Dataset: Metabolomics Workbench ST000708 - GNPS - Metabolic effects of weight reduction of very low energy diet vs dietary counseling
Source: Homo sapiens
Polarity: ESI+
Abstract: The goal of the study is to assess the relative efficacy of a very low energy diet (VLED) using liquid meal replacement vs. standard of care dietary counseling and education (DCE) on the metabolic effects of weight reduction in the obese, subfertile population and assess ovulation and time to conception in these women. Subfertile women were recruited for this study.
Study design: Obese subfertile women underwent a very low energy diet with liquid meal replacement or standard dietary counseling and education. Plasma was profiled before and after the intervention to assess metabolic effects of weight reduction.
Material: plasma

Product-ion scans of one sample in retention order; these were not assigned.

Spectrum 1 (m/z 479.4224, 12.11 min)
(88.113;100) / (89.116;22) / (413.266;1)

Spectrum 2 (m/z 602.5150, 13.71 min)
(602.519;100) / (88.113;55) / (212.119;12) / (537.238;4) / (525.216;3)

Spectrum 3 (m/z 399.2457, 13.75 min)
(338.968;100) / (399.250;58) / (256.963;35) / (299.159;14) / (381.315;12) / (199.076;10) / (339.151;7) / (279.054;5) / (173.095;4) / (88.115;3) / (180.978;3) / (278.960;2) / (382.188;2) / (317.178;1)

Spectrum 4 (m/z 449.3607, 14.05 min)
(59.063;100)

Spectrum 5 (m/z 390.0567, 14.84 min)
(304.964;100) / (329.871;73) / (346.021;57) / (329.955;53) / (222.968;46) / (312.923;42) / (264.019;39) / (355.062;25) / (355.285;25) / (373.090;21) / (346.049;20) / (285.953;18) / (271.947;18) / (256.965;17)

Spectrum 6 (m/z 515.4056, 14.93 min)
(515.411;100) / (143.015;29) / (329.213;22) / (455.221;15) / (414.273;11) / (88.113;10) / (437.213;8) / (413.262;6) / (55.022;4) / (102.129;4) / (89.006;4) / (115.023;4) / (161.026;2) / (73.030;1)

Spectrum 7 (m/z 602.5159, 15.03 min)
(602.512;100) / (88.112;51) / (212.119;12) / (525.203;9)

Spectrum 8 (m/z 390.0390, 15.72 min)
(304.970;100) / (355.290;53) / (329.894;48) / (355.080;47) / (329.968;46) / (222.964;40) / (294.919;31) / (264.026;27) / (284.899;24) / (346.039;21) / (149.026;20) / (348.991;16) / (329.870;15) / (128.950;13)

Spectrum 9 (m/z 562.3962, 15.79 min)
(562.398;100) / (88.112;26) / (527.315;1) / (414.270;1)

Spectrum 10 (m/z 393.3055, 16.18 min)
(149.023;100) / (150.026;93) / (151.028;60) / (168.036;11) / (167.033;11) / (281.166;10) / (169.039;9) / (280.161;7) / (272.939;6) / (71.088;5) / (263.151;3) / (113.132;3) / (57.073;3) / (121.029;2)

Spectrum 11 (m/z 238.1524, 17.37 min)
(238.153;100) / (88.114;71) / (221.150;39) / (196.144;27) / (196.108;26) / (84.082;26) / (154.097;22) / (112.051;14) / (98.976;11) / (137.033;10) / (178.051;10) / (179.081;9) / (154.062;9) / (196.953;8)

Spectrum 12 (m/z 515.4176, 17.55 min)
(329.214;100) / (143.016;70) / (414.267;47) / (455.221;40) / (88.113;35) / (437.210;26) / (161.028;20) / (413.268;20) / (115.020;11) / (55.021;10) / (455.247;9) / (102.129;8) / (89.006;8) / (395.160;4)

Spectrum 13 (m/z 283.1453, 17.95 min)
(114.962;100) / (102.969;74) / (163.026;42) / (162.988;34) / (227.084;32) / (171.024;29) / (223.043;24) / (223.089;13) / (224.102;12) / (216.945;12) / (266.115;11) / (222.975;9) / (222.946;9) / (223.010;8)

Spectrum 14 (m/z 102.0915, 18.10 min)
(60.048;100) / (102.093;69) / (60.083;9) / (74.099;1) / (58.067;1)

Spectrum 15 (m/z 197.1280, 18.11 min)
(197.125;100) / (113.036;99) / (155.972;62) / (114.946;53) / (114.965;35) / (155.081;22) / (57.072;17) / (141.100;17) / (70.959;16) / (155.048;14) / (136.922;13) / (142.957;10) / (127.047;10) / (155.097;7)

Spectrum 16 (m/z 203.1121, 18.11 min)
(82.999;100) / (143.055;77) / (101.006;34) / (101.013;23) / (143.019;21) / (203.109;11) / (111.001;11) / (101.950;9) / (142.976;7) / (102.095;6) / (155.089;3) / (101.939;2) / (101.969;2) / (119.014;2)

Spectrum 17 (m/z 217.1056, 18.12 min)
(98.975;100) / (157.016;44) / (114.919;25) / (173.084;13) / (159.029;12) / (54.989;12) / (158.015;10) / (174.940;9) / (158.995;9) / (172.993;7) / (111.049;5) / (71.953;5) / (155.065;5) / (139.017;4)

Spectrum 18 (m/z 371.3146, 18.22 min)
(129.054;100) / (147.065;63) / (111.045;53) / (355.063;41) / (232.996;31) / (59.063;28) / (266.970;26) / (101.061;25) / (265.043;23) / (88.117;23) / (241.181;19) / (267.006;18) / (55.060;18) / (354.347;17)

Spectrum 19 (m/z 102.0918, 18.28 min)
(60.048;100) / (102.093;64) / (60.084;13) / (74.098;2) / (58.070;2)

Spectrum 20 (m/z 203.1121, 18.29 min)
(82.998;100) / (143.055;91) / (101.009;75) / (203.112;25) / (143.019;16) / (111.001;9) / (142.977;8) / (102.091;5) / (101.971;4) / (102.008;4) / (84.000;3) / (102.099;3) / (144.067;2) / (161.102;1)

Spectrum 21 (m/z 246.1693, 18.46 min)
(229.143;100) / (211.131;31) / (246.168;29) / (129.054;18) / (111.044;13) / (55.057;12) / (83.086;9) / (101.061;6) / (157.133;6) / (141.092;5) / (83.049;5) / (147.063;5) / (186.079;5) / (84.995;4)
